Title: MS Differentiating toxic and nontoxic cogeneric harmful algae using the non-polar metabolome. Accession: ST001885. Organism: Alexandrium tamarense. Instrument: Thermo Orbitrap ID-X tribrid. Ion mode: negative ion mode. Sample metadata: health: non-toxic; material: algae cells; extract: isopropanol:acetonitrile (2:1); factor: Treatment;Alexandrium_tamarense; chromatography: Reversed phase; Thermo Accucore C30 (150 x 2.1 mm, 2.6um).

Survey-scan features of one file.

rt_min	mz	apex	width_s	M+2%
2.33	381.337	1.5e5	3	-
2.33	323.013	1.1e5	8	-
2.33	1027.486	1.0e5	8	-
2.33	358.994	1.0e5	11	-
2.33	946.569	1.0e5	7	-
2.33	337.029	9.9e4	3	-
2.34	411.359	2.6e5	4	-
2.34	787.477	1.7e5	8	-
2.34	715.404	1.4e5	4	-
2.34	419.302	1.4e5	2	-
2.34	455.317	1.3e5	3	-
2.34	896.513	1.2e5	4	-
2.34	502.331	1.2e5	4	-
2.35	846.538	1.4e5	6	-
2.35	750.480	1.2e5	3	-
2.35	911.460	1.1e5	7	-
2.36	940.579	6.4e5	4	-
2.36	891.567	3.1e5	7	-
2.36	926.599	2.6e5	3	-
2.36	849.557	1.5e5	5	-
2.36	857.497	1.2e5	2	-
2.36	853.580	1.1e5	2	-
2.36	779.414	1.0e5	3	-
2.37	1002.617	5.4e5	3	-
2.37	916.561	3.6e5	2	-
2.37	915.568	2.8e5	2	-
2.37	764.495	2.1e5	3	-
2.37	438.267	2.1e5	3	-
2.37	967.161	1.7e5	2	-
2.38	159.975	6.4e5	7	-
2.38	429.286	6.1e5	4	-
2.38	861.420	4.3e5	9	43
2.38	473.293	4.0e5	3	-
2.38	905.530	3.7e5	3	-
2.38	391.252	3.6e5	3	-
2.38	1008.526	3.5e5	4	-
2.38	845.510	3.3e5	3	-
2.38	700.446	2.9e5	4	-
2.38	156.981	2.6e5	7	-
2.38	571.348	2.4e5	3	-
